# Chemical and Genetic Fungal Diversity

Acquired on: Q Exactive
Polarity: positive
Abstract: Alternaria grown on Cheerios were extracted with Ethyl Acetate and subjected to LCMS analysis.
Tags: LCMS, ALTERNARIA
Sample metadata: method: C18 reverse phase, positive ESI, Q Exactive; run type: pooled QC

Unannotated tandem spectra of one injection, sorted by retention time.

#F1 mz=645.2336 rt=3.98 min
mass/charge | Int.
:-: | :-:
336.004 | 153
345.017 | 63
374.056 | 47
392.066 | 999
393.069 | 108
448.129 | 897
449.132 | 122

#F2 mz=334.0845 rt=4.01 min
mass/charge | Int.
:-: | :-:
158.974 | 78
177.091 | 75
234.149 | 74
252.031 | 64
270.042 | 625
271.045 | 42
288.053 | 621
289.056 | 42
293.058 | 999
294.061 | 85
299.128 | 43
311.069 | 186
317.138 | 68
334.085 | 135

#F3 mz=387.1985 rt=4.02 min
mass/charge | Int.
:-: | :-:
86.096 | 83
97.101 | 38
100.112 | 39
163.037 | 93
181.123 | 33
191.070 | 54
193.049 | 48
229.156 | 130
246.155 | 32
247.167 | 999
248.170 | 77
266.175 | 61
351.088 | 35
369.204 | 211

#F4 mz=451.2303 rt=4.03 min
mass/charge | Int.
:-: | :-:
120.083 | 150
123.057 | 59
198.113 | 159
273.076 | 39
279.170 | 30
357.204 | 32
377.079 | 45
389.115 | 44
401.194 | 207
419.205 | 125
433.139 | 48
433.222 | 744
434.226 | 102
451.232 | 999

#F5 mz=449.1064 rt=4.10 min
mass/charge | Int.
:-: | :-:
146.034 | 345
161.057 | 54
175.037 | 70
203.068 | 220
204.076 | 999
205.079 | 77
268.020 | 140
269.028 | 221
303.087 | 54
336.002 | 103
345.016 | 51
392.067 | 446
393.069 | 144
449.102 | 711

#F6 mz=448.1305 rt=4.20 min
mass/charge | Int.
:-: | :-:
162.076 | 93
204.076 | 40
267.138 | 36
278.982 | 48
285.149 | 42
336.004 | 249
345.017 | 115
350.056 | 52
374.057 | 61
392.067 | 999
393.070 | 124
417.188 | 36
431.165 | 130
448.130 | 548

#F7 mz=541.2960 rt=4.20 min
mass/charge | Int.
:-: | :-:
165.088 | 150
177.088 | 865
195.099 | 205
207.099 | 999
208.102 | 42
227.125 | 39
253.141 | 50
269.136 | 39
283.151 | 643
284.154 | 43
301.162 | 150
315.178 | 48
541.304 | 34

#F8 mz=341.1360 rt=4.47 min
mass/charge | Int.
:-: | :-:
81.070 | 109
95.049 | 123
95.086 | 91
107.086 | 180
109.101 | 110
120.044 | 176
123.044 | 99
138.055 | 170
145.101 | 128
183.113 | 148
185.133 | 94
187.148 | 107
259.060 | 89
341.136 | 999

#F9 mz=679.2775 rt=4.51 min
mass/charge | Int.
:-: | :-:
179.107 | 109
237.080 | 266
255.090 | 134
319.154 | 48
359.116 | 413
360.120 | 43
377.127 | 999
378.130 | 105
395.138 | 38
400.143 | 118
499.165 | 34
539.231 | 35
679.278 | 547

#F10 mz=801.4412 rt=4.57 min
mass/charge | Int.
:-: | :-:
247.167 | 299
387.214 | 999
388.218 | 140
434.207 | 88
434.709 | 41
437.216 | 392
438.219 | 66

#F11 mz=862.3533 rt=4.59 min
mass/charge | Int.
:-: | :-:
336.004 | 114
345.016 | 48
374.056 | 39
392.066 | 870
393.069 | 93
448.129 | 999
449.132 | 142

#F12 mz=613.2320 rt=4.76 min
mass/charge | Int.
:-: | :-:
274.065 | 124
276.081 | 120
294.092 | 103
307.014 | 165
335.008 | 97
336.004 | 159
391.071 | 254
392.067 | 999
398.117 | 125
416.128 | 374
448.129 | 921
460.237 | 98
473.186 | 284
613.233 | 210

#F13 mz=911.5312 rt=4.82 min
mass/charge | Int.
:-: | :-:
100.112 | 61
212.128 | 41
251.137 | 61
252.120 | 57
365.205 | 654
366.208 | 72
376.220 | 118
430.304 | 171
448.129 | 48
474.294 | 999
475.297 | 154
492.304 | 250
577.357 | 991
578.360 | 169

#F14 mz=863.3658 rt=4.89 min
mass/charge | Int.
:-: | :-:
336.004 | 139
345.016 | 45
392.066 | 999
393.069 | 109
394.044 | 48
425.128 | 45
448.129 | 976
449.133 | 134
469.154 | 108
561.213 | 41
576.228 | 93
604.223 | 145
622.233 | 145
666.259 | 140

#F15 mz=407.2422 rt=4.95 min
mass/charge | Int.
:-: | :-:
109.101 | 398
119.086 | 296
121.101 | 298
123.044 | 999
145.101 | 334
147.117 | 234
187.148 | 336
189.164 | 328
243.138 | 296
283.205 | 344
311.200 | 499
329.211 | 331
371.222 | 422
389.234 | 268

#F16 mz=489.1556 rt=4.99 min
mass/charge | Int.
:-: | :-:
278.982 | 34
334.996 | 33
336.004 | 204
345.017 | 95
350.056 | 36
374.056 | 53
391.058 | 31
392.066 | 999
393.069 | 122
448.129 | 741
449.132 | 114

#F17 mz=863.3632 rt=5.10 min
mass/charge | Int.
:-: | :-:
336.004 | 128
345.017 | 50
392.066 | 999
393.069 | 111
394.045 | 54
425.128 | 62
448.129 | 953
449.133 | 120
469.154 | 139
561.213 | 44
576.228 | 107
604.223 | 175
622.233 | 166
666.260 | 170

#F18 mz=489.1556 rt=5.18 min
mass/charge | Int.
:-: | :-:
278.982 | 35
334.996 | 32
336.004 | 206
345.017 | 93
350.056 | 42
374.056 | 54
392.066 | 999
393.069 | 124
448.129 | 744
449.132 | 116

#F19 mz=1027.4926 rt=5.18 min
mass/charge | Int.
:-: | :-:
336.004 | 105
345.016 | 40
374.056 | 34
392.066 | 874
393.069 | 73
448.129 | 999
449.132 | 110
590.226 | 36
633.281 | 60
634.287 | 40
830.386 | 90
831.391 | 36
1027.491 | 55

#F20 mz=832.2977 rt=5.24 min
mass/charge | Int.
:-: | :-:
70.065 | 172
97.089 | 205
244.066 | 175
294.006 | 166
307.065 | 171
323.060 | 999
324.064 | 142
345.053 | 242
367.050 | 268
437.116 | 209
479.114 | 504
507.145 | 174
535.140 | 445
635.193 | 288

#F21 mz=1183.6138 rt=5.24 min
mass/charge | Int.
:-: | :-:
309.141 | 91
457.194 | 117
602.351 | 999
603.354 | 769
604.262 | 240
604.358 | 147
605.267 | 42

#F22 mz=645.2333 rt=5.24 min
mass/charge | Int.
:-: | :-:
336.004 | 147
345.016 | 57
374.056 | 44
392.066 | 920
393.069 | 86
448.129 | 999
449.132 | 127

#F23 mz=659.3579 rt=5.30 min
mass/charge | Int.
:-: | :-:
163.073 | 161
177.088 | 879
178.092 | 31
207.099 | 999
208.102 | 43
237.110 | 32
239.125 | 83
253.141 | 91
269.136 | 100
283.151 | 459
284.154 | 33
301.162 | 101
377.214 | 31

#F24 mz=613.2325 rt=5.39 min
mass/charge | Int.
:-: | :-:
274.065 | 107
276.081 | 185
307.014 | 677
316.670 | 201
335.009 | 406
352.112 | 111
363.076 | 187
391.071 | 990
392.077 | 234
398.117 | 379
416.128 | 596
417.133 | 112
473.186 | 367
613.232 | 999

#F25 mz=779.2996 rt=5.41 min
mass/charge | Int.
:-: | :-:
277.089 | 31
309.078 | 33
336.004 | 134
345.016 | 60
374.056 | 44
391.058 | 43
392.066 | 978
393.069 | 116
417.135 | 62
448.129 | 999
449.132 | 149
489.156 | 43

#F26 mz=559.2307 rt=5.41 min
mass/charge | Int.
:-: | :-:
133.101 | 31
139.039 | 46
165.055 | 295
205.086 | 35
231.102 | 42
232.109 | 39
255.065 | 89
261.091 | 53
285.076 | 827
286.079 | 67
287.164 | 999
288.167 | 82
524.135 | 61
542.146 | 51

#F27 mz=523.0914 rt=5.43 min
mass/charge | Int.
:-: | :-:
345.005 | 42
346.013 | 29
362.008 | 105
363.015 | 37
397.025 | 34
402.039 | 19
411.015 | 66
424.012 | 22
428.019 | 38
466.022 | 51
467.030 | 543
468.032 | 65
505.106 | 60
523.093 | 999

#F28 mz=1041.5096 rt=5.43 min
mass/charge | Int.
:-: | :-:
336.004 | 110
345.016 | 40
374.056 | 30
392.066 | 895
393.069 | 74
448.129 | 999
449.132 | 99
604.242 | 31
647.297 | 63
648.304 | 36
844.401 | 95
845.406 | 35
1041.508 | 58

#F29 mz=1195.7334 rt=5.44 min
mass/charge | Int.
:-: | :-:
588.373 | 32
602.352 | 637
603.355 | 95
616.366 | 999
617.369 | 148

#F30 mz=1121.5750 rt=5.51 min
mass/charge | Int.
:-: | :-:
528.191 | 999
529.194 | 140
569.217 | 105
648.304 | 38
845.407 | 34
1121.570 | 86

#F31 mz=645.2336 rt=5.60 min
mass/charge | Int.
:-: | :-:
325.140 | 55
326.144 | 62
336.004 | 150
345.017 | 64
374.056 | 42
392.066 | 910
393.069 | 87
448.129 | 999
449.132 | 118

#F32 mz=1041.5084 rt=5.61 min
mass/charge | Int.
:-: | :-:
336.004 | 101
345.016 | 33
392.066 | 822
393.069 | 70
448.129 | 999
449.132 | 115
648.305 | 31
844.401 | 83
845.406 | 42
1041.507 | 103

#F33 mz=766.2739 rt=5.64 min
mass/charge | Int.
:-: | :-:
336.004 | 128
345.016 | 50
374.056 | 40
392.066 | 911
393.069 | 102
448.129 | 999
449.132 | 131
524.174 | 31
525.180 | 93
569.170 | 160

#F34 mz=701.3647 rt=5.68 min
mass/charge | Int.
:-: | :-:
177.052 | 238
229.156 | 180
245.151 | 196
316.285 | 41
325.141 | 30
341.136 | 133
383.219 | 585
384.222 | 85
399.214 | 999
400.217 | 147

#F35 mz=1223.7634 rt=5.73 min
mass/charge | Int.
:-: | :-:
616.367 | 999
617.370 | 131
630.382 | 587
631.385 | 81

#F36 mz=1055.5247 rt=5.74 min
mass/charge | Int.
:-: | :-:
336.004 | 97
345.016 | 34
392.066 | 790
393.069 | 62
448.129 | 999
449.132 | 102
1055.523 | 77

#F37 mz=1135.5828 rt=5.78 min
mass/charge | Int.
:-: | :-:
528.191 | 999
529.194 | 140
569.217 | 112
662.320 | 38
859.424 | 32
1135.586 | 76

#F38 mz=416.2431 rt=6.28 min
mass/charge | Int.
:-: | :-:
58.065 | 359
74.060 | 438
102.055 | 729
119.086 | 791
120.066 | 999
159.117 | 824
173.133 | 345
188.055 | 408
200.092 | 659
271.206 | 610
297.185 | 463
398.229 | 681
398.270 | 355
416.240 | 620

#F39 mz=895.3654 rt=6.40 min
mass/charge | Int.
:-: | :-:
296.065 | 999
297.070 | 113
459.178 | 431
460.181 | 66

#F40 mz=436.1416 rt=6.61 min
mass/charge | Int.
:-: | :-:
55.055 | 36
83.049 | 38
111.080 | 40
251.070 | 43
306.047 | 55
307.096 | 114
308.099 | 40
321.107 | 33
334.092 | 36
335.086 | 999
336.089 | 302
336.134 | 62
373.102 | 72
436.142 | 42

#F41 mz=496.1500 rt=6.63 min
mass/charge | Int.
:-: | :-:
104.107 | 37
184.073 | 59
354.063 | 999
355.070 | 775
356.074 | 77
411.095 | 158
427.128 | 76
455.123 | 406
456.126 | 61

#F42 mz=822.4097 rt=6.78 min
mass/charge | Int.
:-: | :-:
334.110 | 33
528.192 | 999
529.195 | 182
569.218 | 126
625.305 | 639
626.309 | 152

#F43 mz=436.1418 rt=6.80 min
mass/charge | Int.
:-: | :-:
55.055 | 37
83.049 | 36
111.080 | 39
119.086 | 175
251.070 | 43
306.047 | 50
307.096 | 105
308.099 | 35
334.092 | 35
335.086 | 999
336.089 | 308
336.134 | 59
373.102 | 73
436.143 | 46

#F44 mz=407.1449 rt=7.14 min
mass/charge | Int.
:-: | :-:
154.050 | 50
177.052 | 340
210.113 | 43
362.237 | 48
367.224 | 999
375.120 | 112

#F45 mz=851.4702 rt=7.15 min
mass/charge | Int.
:-: | :-:
229.143 | 33
528.192 | 999
529.195 | 182
569.218 | 130
654.369 | 106

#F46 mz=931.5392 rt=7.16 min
mass/charge | Int.
:-: | :-:
608.254 | 999
609.256 | 207
649.280 | 204
650.283 | 45

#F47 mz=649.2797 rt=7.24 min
mass/charge | Int.
:-: | :-:
62.060 | 40
608.254 | 999
609.257 | 192
649.286 | 174

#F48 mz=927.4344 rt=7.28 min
mass/charge | Int.
:-: | :-:
296.065 | 110
334.110 | 37
495.157 | 37
528.192 | 999
529.195 | 157
556.186 | 32
569.218 | 149
686.300 | 34
730.326 | 82

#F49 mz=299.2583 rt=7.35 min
mass/charge | Int.
:-: | :-:
57.070 | 999
67.054 | 436
69.070 | 765
71.086 | 789
81.070 | 979
83.086 | 865
95.086 | 841
97.101 | 893
109.101 | 625
111.117 | 480
123.117 | 465
141.127 | 669
259.060 | 580
299.263 | 569

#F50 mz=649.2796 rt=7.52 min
mass/charge | Int.
:-: | :-:
184.073 | 162
476.124 | 32
608.254 | 999
609.256 | 211
649.280 | 196

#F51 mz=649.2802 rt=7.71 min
mass/charge | Int.
:-: | :-:
608.254 | 999
609.257 | 222
649.280 | 208

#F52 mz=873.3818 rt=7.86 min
mass/charge | Int.
:-: | :-:
83.086 | 44
117.070 | 54
131.086 | 44
187.148 | 95
202.063 | 107
243.211 | 104
244.218 | 164
274.084 | 999
275.091 | 486
285.076 | 69
313.071 | 406
341.065 | 171
355.081 | 83
356.089 | 104

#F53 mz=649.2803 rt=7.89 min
mass/charge | Int.
:-: | :-:
608.254 | 999
609.256 | 222
649.280 | 213

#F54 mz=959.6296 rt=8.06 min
mass/charge | Int.
:-: | :-:
100.112 | 320
200.165 | 172
210.149 | 999
211.152 | 63
228.159 | 454
328.212 | 131
455.311 | 42
555.363 | 74
682.462 | 148
683.466 | 34

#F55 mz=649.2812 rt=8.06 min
mass/charge | Int.
:-: | :-:
608.254 | 999
609.256 | 180
649.280 | 175

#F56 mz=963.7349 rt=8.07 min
mass/charge | Int.
:-: | :-:
100.112 | 287
200.165 | 166
210.149 | 999
211.152 | 76
228.159 | 438
229.163 | 32
328.212 | 140
455.311 | 47
555.363 | 81
682.462 | 162
683.467 | 36

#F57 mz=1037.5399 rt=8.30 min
mass/charge | Int.
:-: | :-:
416.140 | 74
513.165 | 72
518.207 | 123
529.199 | 119
545.194 | 65
608.254 | 511
609.257 | 93
649.280 | 122
671.314 | 153
689.324 | 149
742.363 | 681
743.366 | 162
760.373 | 999
761.376 | 257

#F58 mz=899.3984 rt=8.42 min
mass/charge | Int.
:-: | :-:
364.071 | 105
412.157 | 321
421.142 | 114
438.144 | 208
440.189 | 107
442.204 | 89
465.132 | 771
466.134 | 102
609.261 | 999
610.264 | 218
637.293 | 289
680.311 | 867
681.313 | 213
899.395 | 169

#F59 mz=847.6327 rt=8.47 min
mass/charge | Int.
:-: | :-:
81.070 | 80
86.096 | 43
187.148 | 39
220.170 | 351
314.211 | 35
406.310 | 174
424.321 | 999
425.324 | 163

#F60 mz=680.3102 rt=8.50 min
mass/charge | Int.
:-: | :-:
364.072 | 169
412.157 | 404
421.141 | 152
438.144 | 287
440.189 | 128
447.118 | 121
448.128 | 122
465.132 | 999
466.134 | 124
483.207 | 115
609.261 | 900
610.265 | 204
637.293 | 277
680.310 | 402

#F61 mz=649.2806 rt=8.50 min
mass/charge | Int.
:-: | :-:
184.073 | 36
608.254 | 999
609.256 | 221
649.280 | 127

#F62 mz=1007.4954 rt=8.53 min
mass/charge | Int.
:-: | :-:
608.254 | 999
609.256 | 190
649.280 | 250
650.283 | 52

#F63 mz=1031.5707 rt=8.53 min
mass/charge | Int.
:-: | :-:
608.254 | 999
609.256 | 185
649.280 | 238
650.282 | 52

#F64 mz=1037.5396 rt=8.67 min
mass/charge | Int.
:-: | :-:
184.073 | 275
444.134 | 83
513.164 | 78
518.207 | 142
529.199 | 126
608.254 | 594
609.257 | 151
649.279 | 153
671.313 | 167
689.323 | 143
742.363 | 663
743.366 | 135
760.372 | 999
761.375 | 198

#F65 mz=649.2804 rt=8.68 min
mass/charge | Int.
:-: | :-:
608.254 | 999
609.256 | 189
649.280 | 133

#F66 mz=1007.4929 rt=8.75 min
mass/charge | Int.
:-: | :-:
608.254 | 999
609.256 | 187
649.280 | 251
650.283 | 55

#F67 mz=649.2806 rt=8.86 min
mass/charge | Int.
:-: | :-:
608.254 | 999
609.256 | 189
649.280 | 191

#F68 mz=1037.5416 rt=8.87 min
mass/charge | Int.
:-: | :-:
184.073 | 269
416.139 | 78
513.165 | 79
518.207 | 156
529.199 | 119
608.254 | 638
609.256 | 138
649.280 | 149
671.313 | 174
689.323 | 151
742.363 | 677
743.366 | 138
760.372 | 999
761.376 | 208

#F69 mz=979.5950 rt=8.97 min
mass/charge | Int.
:-: | :-:
203.053 | 13
259.079 | 16
306.279 | 43
347.094 | 18
365.105 | 42
421.131 | 24
537.303 | 301
538.307 | 48
699.355 | 416
700.358 | 86
760.372 | 21
817.543 | 51
818.546 | 13
979.595 | 999

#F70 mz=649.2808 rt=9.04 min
mass/charge | Int.
:-: | :-:
608.254 | 999
609.256 | 213
649.281 | 150

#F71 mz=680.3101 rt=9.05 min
mass/charge | Int.
:-: | :-:
364.072 | 113
412.157 | 383
421.142 | 139
438.144 | 222
440.189 | 126
442.204 | 112
447.119 | 104
448.128 | 106
465.132 | 999
466.134 | 121
609.261 | 949
610.264 | 207
637.293 | 313
680.311 | 415

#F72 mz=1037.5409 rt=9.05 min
mass/charge | Int.
:-: | :-:
184.073 | 267
416.139 | 86
513.165 | 79
518.207 | 134
529.199 | 119
608.254 | 614
609.256 | 133
649.279 | 140
671.314 | 151
689.323 | 146
742.363 | 695
743.366 | 142
760.373 | 999
761.376 | 205

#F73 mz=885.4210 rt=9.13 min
mass/charge | Int.
:-: | :-:
608.254 | 999
609.256 | 248
649.280 | 190
650.283 | 58

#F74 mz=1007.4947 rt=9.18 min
mass/charge | Int.
:-: | :-:
608.254 | 999
609.256 | 196
649.280 | 268
650.283 | 57

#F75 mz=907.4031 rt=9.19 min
mass/charge | Int.
:-: | :-:
104.107 | 50
280.131 | 77
282.147 | 425
283.150 | 41
298.141 | 190
299.149 | 202
305.980 | 105
323.173 | 37
372.087 | 36
608.254 | 75
613.232 | 185
614.235 | 50
631.243 | 25
907.402 | 999

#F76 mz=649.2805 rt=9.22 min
mass/charge | Int.
:-: | :-:
608.254 | 999
609.256 | 197
649.281 | 203

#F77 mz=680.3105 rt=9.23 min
mass/charge | Int.
:-: | :-:
178.086 | 131
201.164 | 140
364.072 | 115
412.157 | 353
421.142 | 134
438.144 | 224
440.189 | 122
465.132 | 995
466.135 | 144
483.207 | 105
609.261 | 999
610.265 | 231
637.293 | 318
680.311 | 457

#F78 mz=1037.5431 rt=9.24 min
mass/charge | Int.
:-: | :-:
184.073 | 345
416.139 | 81
513.165 | 81
518.208 | 157
529.199 | 120
608.254 | 583
609.257 | 122
649.280 | 151
671.313 | 161
689.323 | 138
742.363 | 701
743.367 | 145
760.373 | 999
761.376 | 199

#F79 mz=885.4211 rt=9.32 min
mass/charge | Int.
:-: | :-:
608.254 | 999
609.256 | 225
649.280 | 163
650.283 | 41

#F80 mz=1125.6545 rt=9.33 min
mass/charge | Int.
:-: | :-:
85.027 | 18
91.038 | 16
97.027 | 19
347.095 | 63
365.105 | 18
509.148 | 57
521.309 | 74
527.159 | 19
567.189 | 54
683.361 | 23
801.547 | 31
845.412 | 348
846.415 | 71
1125.654 | 999

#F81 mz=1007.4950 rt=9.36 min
mass/charge | Int.
:-: | :-:
608.254 | 999
609.256 | 208
649.280 | 273
650.283 | 63

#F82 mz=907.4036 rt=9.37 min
mass/charge | Int.
:-: | :-:
104.107 | 26
280.131 | 65
282.146 | 378
283.150 | 41
298.141 | 170
299.149 | 181
305.980 | 55
323.173 | 32
372.087 | 29
608.254 | 65
613.233 | 179
614.235 | 37
631.243 | 27
907.403 | 999

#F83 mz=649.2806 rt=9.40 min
mass/charge | Int.
:-: | :-:
608.254 | 999
609.257 | 193
649.281 | 217

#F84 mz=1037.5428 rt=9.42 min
mass/charge | Int.
:-: | :-:
184.073 | 129
416.139 | 82
513.165 | 75
518.208 | 145
529.199 | 124
608.254 | 561
609.257 | 123
649.280 | 146
671.314 | 148
689.324 | 149
742.363 | 713
743.367 | 167
760.373 | 999
761.376 | 249

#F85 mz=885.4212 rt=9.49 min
mass/charge | Int.
:-: | :-:
608.254 | 999
609.256 | 240
649.280 | 168
650.283 | 45

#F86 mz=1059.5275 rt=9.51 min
mass/charge | Int.
:-: | :-:
236.089 | 134
282.146 | 112
299.149 | 126
450.262 | 383
523.187 | 147
608.255 | 513
609.257 | 104
617.271 | 120
648.247 | 617
649.264 | 161
765.352 | 110
782.355 | 112
800.365 | 107
1059.525 | 999

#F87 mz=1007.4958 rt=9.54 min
mass/charge | Int.
:-: | :-:
608.254 | 999
609.256 | 183
649.280 | 277
650.283 | 60

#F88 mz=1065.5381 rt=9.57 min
mass/charge | Int.
:-: | :-:
184.074 | 191
398.141 | 328
424.129 | 196
451.116 | 746
465.131 | 286
595.247 | 999
596.250 | 190
609.261 | 272
623.279 | 261
648.285 | 168
666.296 | 905
667.301 | 311
680.311 | 231
868.430 | 192

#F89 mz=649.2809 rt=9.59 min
mass/charge | Int.
:-: | :-:
608.254 | 999
609.256 | 202
649.280 | 250

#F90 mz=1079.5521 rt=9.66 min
mass/charge | Int.
:-: | :-:
412.158 | 380
438.144 | 388
448.129 | 245
465.132 | 999
483.207 | 239
484.214 | 214
609.261 | 827
637.294 | 374
662.301 | 335
663.308 | 247
680.311 | 778
681.316 | 347
864.436 | 402
882.446 | 223

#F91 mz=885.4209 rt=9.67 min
mass/charge | Int.
:-: | :-:
608.254 | 999
609.256 | 233
649.280 | 170
650.283 | 45
